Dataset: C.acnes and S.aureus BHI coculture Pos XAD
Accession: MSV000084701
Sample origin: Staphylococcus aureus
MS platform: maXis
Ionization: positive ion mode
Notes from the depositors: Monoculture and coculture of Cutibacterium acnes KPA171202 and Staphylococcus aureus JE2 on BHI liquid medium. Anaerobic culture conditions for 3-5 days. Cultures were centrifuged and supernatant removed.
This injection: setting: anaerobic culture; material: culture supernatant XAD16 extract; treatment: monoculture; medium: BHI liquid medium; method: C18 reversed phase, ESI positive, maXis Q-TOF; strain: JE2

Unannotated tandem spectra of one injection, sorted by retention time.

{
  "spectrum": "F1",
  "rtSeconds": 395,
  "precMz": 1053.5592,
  "peaks": [[245.112,34.5],[246.113,8.3],[292.094,8.0],[314.183,9.5],[324.187,8.5],[342.181,19.1],[343.179,9.1],[373.170,13.0],[427.272,8.9],[455.260,28.9],[472.294,9.0],[568.306,12.0],[583.323,100.0],[584.324,35.3],[681.399,13.8],[682.393,8.2],[827.427,33.5],[828.431,22.3]]
}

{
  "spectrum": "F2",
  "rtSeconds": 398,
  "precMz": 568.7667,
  "peaks": [[127.088,9.1],[141.101,10.1],[155.082,9.1],[169.095,17.8],[186.122,100.0],[187.126,8.8],[201.122,40.4],[214.120,16.7],[229.116,11.9],[230.115,11.6],[266.148,9.1],[284.123,56.4],[312.154,25.8],[330.166,11.5],[369.213,24.2],[397.209,27.1],[429.227,9.4],[496.275,10.5]]
}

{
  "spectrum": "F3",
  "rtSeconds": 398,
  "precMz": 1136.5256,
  "peaks": [[245.112,17.3],[284.124,28.9],[397.207,43.4],[398.214,18.9],[496.276,56.7],[497.230,15.1],[610.322,31.7],[611.323,19.4],[625.319,23.9],[709.387,26.7],[710.392,13.2],[825.439,68.2],[826.456,21.0],[923.417,99.9],[924.421,48.1],[925.421,13.5],[1038.548,29.2],[1136.527,100.0]]
}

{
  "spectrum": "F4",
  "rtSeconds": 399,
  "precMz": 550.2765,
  "peaks": [[136.078,6.5],[155.081,12.1],[183.149,27.8],[211.141,8.1],[213.090,12.0],[217.130,7.4],[230.113,100.0],[231.115,10.3],[232.120,8.5],[240.169,12.1],[252.130,18.5],[337.223,46.2],[359.155,20.8],[360.162,5.7],[365.216,30.8],[366.219,6.8],[484.285,6.2],[506.231,9.0]]
}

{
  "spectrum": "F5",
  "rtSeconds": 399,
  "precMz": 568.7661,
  "peaks": [[141.100,9.9],[155.082,8.9],[169.096,18.3],[186.123,100.0],[187.126,10.5],[201.123,39.8],[214.118,21.0],[266.150,8.7],[284.124,66.2],[285.127,15.7],[300.156,9.3],[312.155,30.2],[330.165,13.2],[369.211,15.5],[397.207,45.1],[398.211,8.9],[429.233,10.8],[496.275,10.2]]
}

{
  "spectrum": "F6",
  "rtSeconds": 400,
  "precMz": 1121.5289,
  "peaks": [[229.155,8.5],[230.114,19.9],[236.141,7.7],[245.116,11.6],[263.135,7.6],[326.205,7.8],[344.178,12.0],[360.159,6.9],[365.216,15.1],[583.320,16.2],[584.332,8.0],[594.326,35.2],[595.329,14.1],[871.447,9.4],[926.508,11.9],[927.502,8.3],[1119.529,10.2],[1121.534,100.0]]
}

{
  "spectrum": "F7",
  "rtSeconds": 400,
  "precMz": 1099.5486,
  "peaks": [[183.151,10.4],[204.089,17.2],[211.143,9.2],[215.140,7.6],[230.113,30.0],[244.129,8.4],[245.111,18.5],[337.222,55.1],[338.234,7.9],[344.181,8.6],[359.155,14.8],[365.217,100.0],[366.219,16.4],[506.227,12.6],[594.324,80.6],[595.320,30.5],[596.327,10.2],[660.307,9.1]]
}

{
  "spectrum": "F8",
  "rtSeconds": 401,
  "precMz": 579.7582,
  "peaks": [[141.099,7.6],[169.096,15.2],[186.123,100.0],[187.126,9.5],[201.120,12.6],[208.101,5.4],[211.140,4.9],[214.123,6.6],[227.140,4.6],[229.157,7.1],[245.118,8.9],[284.123,25.1],[312.151,9.4],[330.164,7.0],[331.168,6.0],[369.206,5.1],[397.207,9.2],[496.279,5.5]]
}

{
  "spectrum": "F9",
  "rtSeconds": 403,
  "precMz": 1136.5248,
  "peaks": [[284.122,23.4],[397.207,42.1],[398.212,10.0],[496.276,36.4],[610.320,27.4],[611.323,11.0],[625.316,12.2],[640.297,9.6],[709.394,21.0],[710.393,11.0],[825.439,55.4],[826.445,20.9],[923.415,96.4],[924.417,42.0],[925.419,11.3],[1038.549,28.3],[1039.552,16.8],[1136.528,100.0]]
}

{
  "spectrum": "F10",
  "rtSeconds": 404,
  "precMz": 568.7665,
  "peaks": [[141.101,12.3],[155.081,14.7],[169.097,10.8],[186.123,100.0],[187.125,11.6],[201.123,35.8],[214.118,23.6],[266.149,10.3],[284.123,62.2],[285.127,8.7],[300.152,7.6],[312.155,25.0],[330.165,8.7],[369.211,19.5],[397.207,39.1],[398.211,11.1],[429.232,7.4],[496.276,14.2]]
}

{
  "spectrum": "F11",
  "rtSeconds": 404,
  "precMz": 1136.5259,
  "peaks": [[229.153,8.2],[284.124,16.1],[369.211,10.4],[397.207,37.5],[398.209,9.4],[496.275,29.2],[497.280,10.1],[610.324,25.2],[625.319,17.3],[709.385,23.2],[825.440,47.8],[826.442,22.7],[923.410,94.2],[924.419,43.4],[925.417,14.2],[1038.547,22.3],[1039.544,10.3],[1136.527,100.0]]
}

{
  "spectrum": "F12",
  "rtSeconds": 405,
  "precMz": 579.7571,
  "peaks": [[127.087,4.2],[141.101,10.3],[155.085,5.0],[169.099,6.7],[186.123,100.0],[187.128,9.5],[201.122,12.7],[214.118,29.9],[229.151,8.0],[266.149,5.6],[284.121,19.4],[299.098,7.6],[312.155,6.7],[330.165,6.4],[369.211,5.9],[397.208,15.6],[428.149,5.4],[496.275,4.6]]
}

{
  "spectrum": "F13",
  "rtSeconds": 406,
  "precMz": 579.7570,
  "peaks": [[127.084,9.5],[141.102,23.9],[155.080,9.9],[169.096,16.0],[177.111,10.4],[186.122,100.0],[201.125,16.4],[214.115,22.5],[229.153,7.7],[245.115,7.1],[284.123,28.9],[312.158,18.3],[330.167,7.6],[369.207,8.5],[397.205,21.6],[428.139,6.3],[429.234,11.1],[496.278,6.4]]
}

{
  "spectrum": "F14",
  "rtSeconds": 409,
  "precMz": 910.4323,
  "peaks": [[211.148,3.0],[229.153,5.2],[230.110,2.5],[230.159,3.7],[244.129,2.9],[274.098,2.5],[286.175,2.8],[292.122,1.6],[383.224,6.5],[384.230,7.3],[405.209,3.1],[440.255,2.4],[536.257,1.6],[649.334,3.9],[650.340,1.8],[797.343,8.9],[798.344,3.3],[910.433,100.0]]
}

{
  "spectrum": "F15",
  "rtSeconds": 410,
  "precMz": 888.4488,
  "peaks": [[155.081,9.3],[229.153,55.0],[230.113,5.2],[230.159,9.1],[244.127,4.1],[245.122,4.0],[274.089,6.1],[286.174,19.1],[337.226,4.2],[344.180,4.3],[359.160,29.3],[360.160,6.1],[383.229,100.0],[384.231,19.7],[506.224,5.5]]
}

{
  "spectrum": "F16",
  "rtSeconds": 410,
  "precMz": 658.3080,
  "peaks": [[229.152,9.1],[244.128,5.8],[245.113,100.0],[246.117,11.9],[247.109,4.4],[267.133,42.3],[268.138,8.6],[414.203,4.3],[656.305,4.1]]
}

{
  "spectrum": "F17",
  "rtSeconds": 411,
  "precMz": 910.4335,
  "peaks": [[155.082,2.0],[186.121,2.3],[204.087,2.5],[215.140,3.2],[229.151,11.8],[245.111,4.5],[344.182,3.5],[360.161,3.4],[383.228,5.1],[384.227,5.2],[399.162,1.8],[405.205,3.1],[428.211,2.9],[549.223,1.8],[649.332,1.8],[797.352,11.6],[798.355,6.0],[910.432,100.0]]
}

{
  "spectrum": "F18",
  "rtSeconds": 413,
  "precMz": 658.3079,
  "peaks": [[133.084,5.2],[177.113,5.5],[183.151,6.7],[229.149,5.4],[230.113,4.1],[244.128,5.8],[245.112,100.0],[246.114,10.5],[267.132,41.5],[268.137,4.7]]
}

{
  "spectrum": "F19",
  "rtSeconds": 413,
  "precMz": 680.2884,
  "peaks": [[120.078,13.5],[177.112,15.5],[203.115,8.1],[211.142,10.6],[213.080,12.3],[229.154,21.2],[230.111,54.8],[244.129,21.7],[245.115,11.4],[287.138,9.2],[353.227,28.3],[355.180,12.0],[406.199,8.2],[454.187,9.6],[511.209,22.5],[551.245,50.6],[622.031,13.0],[680.288,100.0]]
}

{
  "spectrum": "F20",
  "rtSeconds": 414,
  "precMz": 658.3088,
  "peaks": [[116.068,5.3],[136.075,8.1],[148.063,6.1],[170.060,5.4],[183.148,6.4],[189.086,7.3],[199.109,6.0],[203.102,5.7],[211.145,10.8],[229.152,10.8],[240.135,5.8],[244.127,8.8],[245.110,100.0],[246.123,12.1],[267.133,30.9],[286.175,5.4],[303.180,18.5],[304.183,5.6]]
}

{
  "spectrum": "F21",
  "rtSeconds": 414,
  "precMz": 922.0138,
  "peaks": [[211.140,4.0],[215.140,7.1],[229.154,14.4],[230.113,5.9],[230.151,4.5],[244.128,7.3],[245.123,6.1],[256.078,5.9],[266.109,4.7],[274.085,10.7],[312.191,4.0],[344.179,7.4],[415.220,5.0],[440.248,4.5],[495.179,4.5],[556.263,4.0],[673.365,4.6],[922.015,100.0]]
}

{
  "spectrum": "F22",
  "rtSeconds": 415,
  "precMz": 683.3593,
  "peaks": [[213.087,12.6],[229.152,6.0],[230.112,100.0],[231.117,8.8],[242.107,4.6],[355.186,16.8],[622.027,5.4],[680.289,4.1]]
}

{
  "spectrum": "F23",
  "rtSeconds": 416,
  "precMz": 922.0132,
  "peaks": [[136.074,6.1],[186.076,7.2],[204.103,7.1],[211.143,7.0],[229.154,13.8],[230.112,7.3],[244.131,39.6],[245.118,6.7],[274.091,17.6],[344.177,8.6],[360.191,7.6],[365.223,7.0],[366.135,6.8],[383.235,13.9],[534.192,7.3],[583.326,8.0],[656.326,5.9],[922.016,100.0]]
}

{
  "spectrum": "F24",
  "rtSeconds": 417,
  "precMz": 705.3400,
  "peaks": [[183.148,18.9],[211.145,6.9],[213.079,4.9],[229.153,11.6],[230.114,9.3],[244.123,4.9],[351.142,13.6],[375.233,7.1],[447.228,9.6],[464.243,15.1],[465.260,7.0],[591.291,9.3],[592.308,5.4],[616.329,18.7],[688.318,35.0],[689.336,6.8],[703.250,5.1],[705.340,100.0]]
}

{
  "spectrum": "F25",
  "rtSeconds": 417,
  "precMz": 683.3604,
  "peaks": [[213.087,10.1],[230.112,100.0],[231.114,9.9],[355.185,11.2]]
}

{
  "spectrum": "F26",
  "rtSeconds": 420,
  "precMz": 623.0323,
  "peaks": [[183.150,5.4],[273.134,8.7],[289.944,4.8],[291.940,5.5],[331.955,9.1],[333.946,5.0],[351.959,8.5],[393.970,22.5],[413.974,11.6],[415.971,10.9],[455.986,23.4],[475.995,20.2],[477.989,36.1],[478.985,4.7],[540.005,85.2],[541.008,11.6],[558.017,29.1],[623.032,100.0]]
}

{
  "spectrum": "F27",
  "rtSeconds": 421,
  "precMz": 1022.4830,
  "peaks": [[215.135,9.3],[229.154,13.3],[245.116,30.3],[274.095,8.9],[284.125,14.5],[383.195,9.9],[397.205,22.5],[399.217,10.7],[455.266,8.3],[468.280,14.2],[496.277,40.5],[497.280,18.6],[583.326,14.1],[595.344,21.8],[827.437,9.9],[924.509,20.2],[925.518,24.4],[1022.477,100.0]]
}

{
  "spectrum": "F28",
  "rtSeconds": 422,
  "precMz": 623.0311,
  "peaks": [[269.936,6.5],[273.135,7.2],[289.945,6.4],[291.940,6.2],[301.127,6.8],[331.955,10.8],[333.950,6.8],[351.956,6.5],[393.970,25.6],[413.975,14.6],[415.971,14.1],[455.989,23.1],[475.995,23.3],[477.989,39.9],[540.005,100.0],[541.006,14.2],[558.016,31.4],[623.032,95.1]]
}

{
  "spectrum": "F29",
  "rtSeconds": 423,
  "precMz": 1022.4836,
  "peaks": [[245.113,23.4],[284.126,14.8],[330.166,10.4],[383.189,23.3],[397.210,23.4],[468.279,27.2],[496.276,38.0],[497.282,14.3],[567.357,8.6],[595.350,32.9],[625.318,8.8],[724.393,9.1],[725.399,11.4],[793.407,9.4],[825.427,9.2],[924.504,50.1],[925.510,33.3],[1022.482,100.0]]
}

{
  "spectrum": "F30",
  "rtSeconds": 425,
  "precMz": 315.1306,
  "peaks": [[97.026,5.7],[130.068,5.7],[135.030,9.6],[146.061,5.1],[152.056,100.0],[153.041,10.5],[158.060,10.3],[160.077,10.9],[170.081,6.7],[269.127,4.6],[315.130,5.5]]
}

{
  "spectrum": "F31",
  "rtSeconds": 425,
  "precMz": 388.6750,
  "peaks": [[106.047,5.6],[120.084,16.8],[136.075,53.8],[141.064,5.7],[148.115,6.1],[159.078,11.0],[185.092,5.7],[188.142,7.2],[197.126,84.9],[198.126,11.2],[203.102,100.0],[204.103,8.6],[211.140,8.0],[225.124,19.2],[226.130,5.6],[230.124,6.0],[294.149,6.1],[340.148,15.9]]
}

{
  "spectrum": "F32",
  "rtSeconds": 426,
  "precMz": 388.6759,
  "peaks": [[130.067,8.3],[136.075,98.9],[137.079,9.2],[158.153,14.6],[159.074,34.5],[171.016,8.7],[185.089,26.0],[188.070,7.1],[197.127,99.2],[198.136,10.5],[203.101,100.0],[204.106,11.7],[207.110,8.7],[225.121,31.9],[233.127,6.9],[261.124,10.6],[340.151,21.2],[383.187,14.0]]
}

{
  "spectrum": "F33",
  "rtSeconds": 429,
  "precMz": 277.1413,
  "peaks": [[96.092,8.0],[117.078,5.3],[133.059,5.4],[138.053,10.1],[156.078,10.1],[164.072,6.2],[183.090,6.3],[184.075,11.3],[201.047,20.5],[201.087,5.3],[203.087,7.0],[205.076,100.0],[214.114,10.1],[219.057,93.9],[220.059,10.8],[233.072,47.8],[251.081,19.8]]
}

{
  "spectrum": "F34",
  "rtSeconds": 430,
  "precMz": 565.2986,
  "peaks": [[186.125,7.3],[193.097,67.3],[213.085,14.7],[221.093,42.9],[226.118,30.2],[229.151,10.4],[230.114,100.0],[231.118,12.4],[282.279,13.7],[299.307,10.7],[310.311,26.6],[311.310,7.7],[327.332,8.8],[339.203,10.6],[446.203,20.8],[447.210,8.7],[468.249,12.1],[559.294,14.4]]
}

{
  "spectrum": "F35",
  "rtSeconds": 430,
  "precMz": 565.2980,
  "peaks": [[115.087,6.3],[193.096,83.1],[194.102,8.8],[213.087,13.6],[221.091,27.2],[226.119,37.5],[230.113,100.0],[231.115,15.1],[243.135,9.2],[244.133,7.1],[281.298,6.3],[282.280,12.4],[310.314,10.8],[335.173,6.8],[339.199,11.7],[446.206,15.2],[468.244,30.0],[559.287,7.2]]
}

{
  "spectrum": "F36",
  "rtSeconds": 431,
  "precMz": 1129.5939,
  "peaks": [[203.102,19.6],[221.091,23.8],[226.118,15.6],[229.151,13.9],[230.110,24.4],[344.177,14.1],[446.200,33.4],[468.247,13.4],[559.290,64.3],[560.294,32.7],[581.331,18.8],[688.331,100.0],[689.334,33.8],[798.318,19.3],[801.419,72.7],[802.420,35.7],[900.482,40.7],[901.482,17.1]]
}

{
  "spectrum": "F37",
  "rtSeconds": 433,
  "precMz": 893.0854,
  "peaks": [[186.073,21.3],[204.086,32.5],[215.056,13.7],[229.153,16.7],[230.111,100.0],[244.125,19.1],[245.110,13.9],[256.083,14.9],[274.091,98.8],[292.101,58.4],[342.182,11.8],[344.176,22.2],[365.229,14.6],[411.195,16.5],[574.238,15.4],[583.319,12.1],[594.318,16.6],[609.331,13.7]]
}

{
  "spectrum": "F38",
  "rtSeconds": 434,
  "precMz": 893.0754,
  "peaks": [[116.073,11.8],[186.082,9.2],[204.083,19.2],[211.141,8.4],[229.154,18.3],[230.112,63.4],[231.114,13.1],[245.120,14.4],[274.092,100.0],[275.095,8.4],[292.105,34.3],[316.187,11.8],[317.141,10.0],[344.183,16.1],[366.135,8.5],[411.184,11.9],[594.324,11.1],[595.337,8.8]]
}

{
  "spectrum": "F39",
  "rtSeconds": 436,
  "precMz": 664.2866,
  "peaks": [[129.093,6.4],[136.075,31.4],[147.077,8.2],[148.059,6.3],[153.109,7.0],[159.094,9.7],[181.102,6.1],[183.149,6.1],[203.102,94.8],[204.102,7.0],[229.156,6.9],[244.127,9.3],[307.207,5.3],[338.165,6.1],[586.220,5.5],[621.971,9.4],[622.029,100.0],[623.032,9.4]]
}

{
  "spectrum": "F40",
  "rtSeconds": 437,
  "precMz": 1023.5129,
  "peaks": [[229.151,12.3],[245.113,27.6],[284.125,6.9],[326.210,6.7],[344.189,5.9],[360.193,8.1],[383.216,6.0],[397.205,14.5],[455.257,10.9],[468.286,6.5],[496.274,6.2],[583.334,8.4],[595.340,7.3],[827.424,6.9],[828.442,8.1],[911.435,8.0],[924.495,6.5],[1023.515,100.0]]
}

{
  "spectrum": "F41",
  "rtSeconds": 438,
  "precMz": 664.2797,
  "peaks": [[136.075,23.7],[156.049,4.7],[171.104,4.8],[173.053,6.2],[185.093,5.3],[197.134,6.4],[203.100,68.3],[215.141,6.4],[229.155,12.4],[230.121,4.8],[244.134,7.1],[260.121,5.0],[434.161,4.7],[477.987,5.4],[558.013,7.1],[621.938,5.4],[622.029,100.0],[623.031,9.0]]
}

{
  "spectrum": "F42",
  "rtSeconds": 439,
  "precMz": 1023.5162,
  "peaks": [[186.076,6.7],[215.141,7.3],[219.130,5.3],[229.156,8.1],[230.118,6.3],[244.125,5.5],[245.114,14.1],[383.233,10.3],[384.236,12.5],[504.269,5.4],[530.272,7.6],[583.319,10.1],[595.354,7.9],[827.439,14.7],[828.434,6.2],[925.502,5.5],[926.520,5.9],[1023.519,100.0]]
}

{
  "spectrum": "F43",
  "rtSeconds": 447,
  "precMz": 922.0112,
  "peaks": [[184.110,5.9],[211.146,15.0],[215.142,5.1],[229.152,17.1],[230.111,11.6],[234.109,4.3],[244.131,14.6],[245.113,13.2],[263.147,5.6],[274.081,5.3],[282.099,4.2],[326.210,8.9],[343.194,7.9],[373.204,4.5],[440.249,6.1],[472.291,7.9],[579.279,8.7],[922.012,100.0]]
}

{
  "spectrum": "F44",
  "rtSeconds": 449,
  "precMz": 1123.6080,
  "peaks": [[295.163,70.2],[314.183,13.1],[344.180,96.2],[345.179,14.5],[392.218,65.0],[393.224,24.5],[454.232,16.0],[472.237,31.9],[511.289,44.9],[539.286,100.0],[540.291,32.6],[583.324,55.6],[584.324,20.1],[652.368,85.2],[653.372,32.9],[654.376,14.0],[780.426,35.0],[781.435,20.7]]
}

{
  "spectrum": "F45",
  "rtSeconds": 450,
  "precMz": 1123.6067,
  "peaks": [[229.119,12.1],[295.164,56.6],[344.180,60.2],[345.184,19.6],[392.220,48.0],[393.224,15.7],[454.229,12.3],[455.264,12.3],[472.235,34.0],[473.248,17.8],[511.297,35.5],[539.288,100.0],[540.292,34.0],[583.324,51.0],[652.373,58.6],[653.367,32.4],[780.424,27.1],[781.441,12.9]]
}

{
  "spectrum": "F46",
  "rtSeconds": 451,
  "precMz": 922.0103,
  "peaks": [[120.083,4.0],[215.133,7.3],[229.152,20.8],[230.112,7.4],[244.127,8.5],[245.116,4.1],[264.138,3.7],[274.086,3.9],[284.126,3.5],[301.125,3.7],[326.140,3.9],[334.185,3.4],[340.147,4.1],[434.189,3.5],[455.265,3.5],[504.246,4.3],[513.207,3.9],[922.018,100.0]]
}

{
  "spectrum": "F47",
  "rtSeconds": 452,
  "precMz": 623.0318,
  "peaks": [[287.948,6.5],[289.941,8.1],[290.926,5.5],[331.953,13.2],[351.960,7.8],[393.970,29.1],[413.976,14.3],[415.973,14.0],[455.985,22.8],[457.984,8.4],[475.991,22.1],[477.991,35.0],[478.988,6.2],[540.008,96.9],[541.007,12.5],[558.017,31.4],[559.018,5.6],[623.032,100.0]]
}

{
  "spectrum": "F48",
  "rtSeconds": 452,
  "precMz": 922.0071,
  "peaks": [[116.071,6.0],[183.145,5.0],[203.101,4.4],[229.153,6.7],[244.126,9.5],[245.111,7.3],[261.132,4.3],[274.098,6.1],[293.152,4.9],[326.200,5.5],[358.216,3.8],[437.184,10.0],[473.192,4.7],[569.362,4.9],[587.521,3.8],[693.241,4.8],[790.992,4.3],[922.011,100.0]]
}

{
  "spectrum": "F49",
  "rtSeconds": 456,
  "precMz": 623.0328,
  "peaks": [[287.949,6.6],[289.942,9.1],[291.936,6.2],[331.952,12.4],[351.957,10.0],[353.954,6.6],[393.971,21.6],[413.974,16.1],[415.973,19.4],[455.987,19.9],[457.981,8.5],[475.993,29.3],[477.990,39.9],[478.983,8.5],[540.006,100.0],[541.009,14.6],[558.015,31.8],[623.032,88.6]]
}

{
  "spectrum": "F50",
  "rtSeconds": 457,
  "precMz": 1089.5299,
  "peaks": [[233.126,26.7],[234.131,12.3],[244.094,13.0],[245.082,8.5],[261.122,61.1],[279.135,15.5],[299.103,8.0],[344.177,12.7],[376.186,100.0],[377.187,27.6],[454.191,63.9],[455.203,9.3],[574.261,7.9],[601.265,49.7],[602.270,22.5],[714.350,54.2],[715.353,13.8],[974.465,11.1]]
}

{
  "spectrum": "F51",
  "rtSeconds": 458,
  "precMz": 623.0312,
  "peaks": [[289.948,4.9],[291.942,5.6],[331.953,11.0],[351.963,8.9],[353.952,6.2],[393.969,18.5],[413.978,12.7],[415.971,11.3],[455.985,19.3],[457.982,4.9],[475.994,20.6],[477.987,31.2],[478.988,4.6],[540.007,100.0],[541.007,9.9],[558.018,27.3],[559.014,5.1],[623.033,94.9]]
}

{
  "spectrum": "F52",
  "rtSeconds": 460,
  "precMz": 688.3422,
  "peaks": [[116.068,5.9],[147.076,6.8],[170.060,5.2],[183.148,78.6],[184.144,7.0],[189.086,6.4],[211.143,55.6],[212.144,11.2],[229.154,22.0],[230.151,5.8],[268.068,22.6],[298.174,6.5],[326.208,20.0],[335.148,100.0],[336.147,23.0],[363.143,57.1],[364.151,9.4],[460.203,11.6]]
}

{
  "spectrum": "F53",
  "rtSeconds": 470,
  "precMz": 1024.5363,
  "peaks": [[245.114,68.1],[295.163,95.5],[314.178,13.6],[342.179,16.1],[356.147,21.2],[373.169,19.0],[392.218,100.0],[393.223,22.8],[455.264,20.5],[511.289,28.9],[512.286,15.5],[539.284,55.7],[540.291,22.6],[583.320,30.3],[584.324,19.3],[624.371,14.4],[652.367,39.5],[653.371,17.7]]
}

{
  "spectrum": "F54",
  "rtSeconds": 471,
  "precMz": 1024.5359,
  "peaks": [[229.154,14.1],[245.116,47.5],[246.116,13.5],[295.166,60.0],[314.189,16.5],[355.160,22.3],[373.178,18.7],[392.217,100.0],[393.214,14.0],[511.289,27.5],[512.295,12.0],[539.285,59.5],[540.286,31.4],[583.324,44.9],[584.330,19.9],[652.371,51.5],[653.384,20.1],[781.434,12.6]]
}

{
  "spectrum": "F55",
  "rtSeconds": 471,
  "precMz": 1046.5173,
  "peaks": [[167.114,5.4],[204.089,6.8],[215.136,10.0],[227.103,6.4],[244.127,6.9],[245.112,7.2],[267.086,6.5],[274.095,5.9],[315.160,6.9],[322.173,8.2],[344.190,5.5],[345.193,6.1],[365.213,5.7],[392.215,7.4],[454.229,5.8],[574.241,6.2],[918.474,6.1],[1046.523,100.0]]
}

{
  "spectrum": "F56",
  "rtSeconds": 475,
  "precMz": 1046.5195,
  "peaks": [[213.119,2.6],[230.113,2.5],[245.106,4.9],[295.167,3.0],[302.148,3.5],[395.146,2.3],[435.206,2.4],[530.251,2.7],[539.280,3.3],[540.279,2.3],[583.323,4.9],[587.546,4.3],[652.362,2.7],[653.377,4.4],[804.427,2.3],[842.300,2.2],[1029.491,3.3],[1046.519,100.0]]
}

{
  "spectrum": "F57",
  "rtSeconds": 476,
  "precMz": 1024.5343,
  "peaks": [[245.110,59.9],[295.163,64.8],[314.188,14.0],[342.182,16.6],[355.160,35.9],[356.141,13.8],[373.171,21.5],[392.218,92.5],[393.219,27.0],[455.264,20.9],[511.291,50.1],[539.284,100.0],[540.291,32.1],[583.321,41.5],[584.325,21.0],[652.368,49.2],[653.370,33.3],[780.429,21.9]]
}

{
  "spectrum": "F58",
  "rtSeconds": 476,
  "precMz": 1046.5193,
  "peaks": [[101.075,3.0],[186.073,2.9],[229.156,3.4],[244.133,3.8],[245.114,7.9],[274.092,3.3],[295.170,4.2],[395.158,3.2],[512.308,5.5],[524.195,3.1],[528.265,3.3],[540.283,3.1],[541.283,4.5],[583.317,5.4],[780.430,3.1],[802.404,3.2],[1044.448,4.1],[1046.521,100.0]]
}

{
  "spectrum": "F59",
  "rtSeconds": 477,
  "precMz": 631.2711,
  "peaks": [[130.052,10.2],[136.078,6.9],[147.078,7.9],[183.090,12.7],[183.148,11.0],[184.075,30.6],[212.105,7.2],[229.098,100.0],[229.151,9.5],[230.100,20.0],[230.163,7.9],[231.119,13.2],[241.078,16.8],[245.112,8.7],[258.109,29.2],[259.105,9.6],[283.149,6.7],[356.159,10.4]]
}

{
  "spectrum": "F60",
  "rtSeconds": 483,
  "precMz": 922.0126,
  "peaks": [[169.097,4.5],[229.152,4.9],[230.153,5.8],[245.118,10.1],[340.249,5.0],[348.076,4.6],[431.141,4.4],[491.303,4.6],[528.219,4.7],[528.254,4.6],[528.284,6.1],[529.269,8.3],[566.942,4.7],[583.323,5.7],[587.546,11.3],[588.559,9.7],[872.930,5.6],[922.015,100.0]]
}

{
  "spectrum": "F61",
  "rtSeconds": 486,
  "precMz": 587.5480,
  "peaks": [[155.078,1.7],[170.058,2.1],[196.165,1.4],[197.128,1.8],[212.127,2.3],[215.139,2.0],[229.151,3.0],[246.141,2.2],[251.137,1.9],[252.095,1.6],[263.148,1.3],[309.099,1.8],[346.128,1.5],[373.170,1.4],[403.157,1.5],[528.251,1.8],[558.018,1.7],[587.546,100.0]]
}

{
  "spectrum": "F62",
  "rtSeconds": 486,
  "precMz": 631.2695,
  "peaks": [[130.066,7.0],[147.080,10.6],[183.091,18.4],[183.149,4.5],[184.073,9.5],[185.080,4.7],[229.097,100.0],[230.101,13.5],[241.087,11.7],[253.095,4.6],[258.107,24.3],[259.118,6.6],[276.118,14.4],[277.122,4.5],[283.143,7.6],[328.169,7.2],[356.156,7.3],[412.184,5.5]]
}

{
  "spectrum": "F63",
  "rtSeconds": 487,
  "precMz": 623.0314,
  "peaks": [[290.929,5.4],[291.934,5.9],[329.959,4.6],[331.951,12.8],[351.961,8.1],[353.958,6.1],[393.971,17.8],[395.966,6.7],[413.978,14.1],[415.969,14.5],[455.988,20.0],[457.985,6.1],[475.992,20.7],[477.989,33.2],[540.005,100.0],[541.014,7.9],[558.017,33.0],[623.032,89.8]]
}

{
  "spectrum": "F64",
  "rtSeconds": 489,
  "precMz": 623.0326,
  "peaks": [[289.943,8.8],[331.956,11.6],[351.958,11.6],[353.956,5.9],[373.966,5.6],[393.969,23.7],[395.965,7.3],[413.978,12.9],[415.972,16.2],[455.985,22.5],[457.985,6.3],[475.994,26.0],[477.989,43.5],[478.986,6.6],[540.005,100.0],[541.007,9.9],[558.016,31.9],[623.031,86.4]]
}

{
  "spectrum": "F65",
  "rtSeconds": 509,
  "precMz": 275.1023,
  "peaks": [[118.061,5.2],[129.072,8.5],[146.065,4.5],[155.071,8.4],[156.082,15.8],[159.090,11.5],[167.080,4.7],[184.076,100.0],[185.051,7.0],[185.076,14.8],[187.086,6.4],[188.072,4.7],[196.079,6.7],[202.084,33.6],[212.066,4.5],[229.133,6.0],[240.064,7.7],[273.161,5.9]]
}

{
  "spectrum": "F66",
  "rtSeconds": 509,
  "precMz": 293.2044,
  "peaks": [[103.056,5.9],[120.080,100.0],[121.084,10.9],[130.060,6.8],[132.039,10.3],[134.063,5.6],[145.013,6.4],[152.105,6.1],[158.059,12.1],[161.105,8.9],[166.083,23.2],[193.130,10.8],[221.120,8.0],[235.156,9.4],[237.117,6.4],[247.103,13.2],[247.150,11.8],[249.159,22.6]]
}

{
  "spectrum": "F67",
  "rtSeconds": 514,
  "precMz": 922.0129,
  "peaks": [[199.108,3.8],[211.143,3.2],[230.159,4.8],[242.140,3.2],[259.138,3.7],[273.248,3.5],[361.166,3.5],[439.154,3.7],[450.114,3.5],[472.307,9.4],[528.279,4.2],[529.062,4.3],[587.556,15.3],[588.543,3.8],[588.572,4.9],[589.673,3.6],[789.989,4.9],[922.019,100.0]]
}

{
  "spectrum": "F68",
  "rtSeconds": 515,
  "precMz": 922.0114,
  "peaks": [[245.110,4.4],[282.077,3.0],[308.087,3.3],[308.142,3.4],[434.074,3.0],[472.297,3.0],[478.189,3.0],[514.915,3.1],[571.300,4.2],[584.248,3.2],[587.549,17.9],[588.552,4.1],[589.547,6.1],[590.560,4.0],[639.288,4.6],[739.214,3.0],[902.986,3.6],[922.019,100.0]]
}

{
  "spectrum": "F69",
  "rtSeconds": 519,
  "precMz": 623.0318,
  "peaks": [[289.942,6.0],[290.924,4.3],[309.950,5.1],[331.948,14.1],[351.960,10.0],[353.953,7.2],[393.971,26.9],[395.971,4.7],[413.976,14.6],[415.973,17.7],[455.985,19.5],[457.985,10.1],[475.996,26.0],[477.989,40.3],[540.005,98.3],[541.012,11.8],[558.017,31.0],[623.034,100.0]]
}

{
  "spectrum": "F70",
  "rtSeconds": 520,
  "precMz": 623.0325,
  "peaks": [[269.936,5.0],[289.944,5.4],[329.957,5.2],[331.955,11.5],[351.959,9.7],[353.953,6.8],[393.970,23.5],[413.977,12.7],[415.972,10.3],[455.988,21.2],[456.991,4.7],[457.983,6.6],[475.993,25.5],[477.989,32.0],[540.006,100.0],[541.013,10.2],[558.018,30.3],[623.034,82.4]]
}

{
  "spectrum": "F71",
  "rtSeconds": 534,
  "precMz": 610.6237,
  "peaks": [[211.105,5.9],[211.140,6.7],[221.130,6.7],[267.135,6.1],[281.293,9.3],[282.275,58.3],[283.281,9.8],[299.305,32.5],[300.305,11.5],[309.328,22.1],[310.310,100.0],[311.311,11.7],[327.335,31.7],[350.176,7.2],[375.228,7.9],[409.247,5.9],[450.003,6.8],[565.574,16.8]]
}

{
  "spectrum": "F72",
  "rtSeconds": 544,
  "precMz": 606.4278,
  "peaks": [[183.092,6.0],[183.156,3.2],[206.072,3.1],[227.036,4.0],[229.154,5.3],[236.950,3.5],[282.275,6.2],[287.110,3.3],[289.063,4.2],[293.104,4.9],[309.324,5.2],[310.315,11.2],[313.199,3.7],[321.242,4.1],[327.330,4.0],[364.146,3.2],[378.103,3.1],[606.422,100.0]]
}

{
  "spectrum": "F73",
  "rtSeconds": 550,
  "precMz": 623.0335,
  "peaks": [[287.948,6.3],[289.942,5.5],[331.956,9.1],[349.961,4.7],[351.960,11.1],[393.972,18.4],[413.977,13.7],[415.972,12.4],[455.987,14.5],[457.981,6.1],[475.994,20.7],[477.990,39.4],[478.990,4.7],[540.006,76.2],[541.005,12.7],[558.018,30.4],[559.015,7.1],[623.031,100.0]]
}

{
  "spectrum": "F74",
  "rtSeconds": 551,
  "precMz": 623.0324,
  "peaks": [[287.948,6.1],[291.937,6.3],[331.953,11.8],[333.948,5.7],[351.963,7.6],[353.959,5.8],[393.970,16.9],[395.967,6.5],[413.976,11.9],[415.972,14.2],[455.990,19.4],[457.982,5.2],[475.993,25.3],[477.988,38.1],[540.006,100.0],[541.012,12.7],[558.018,32.6],[623.032,93.6]]
}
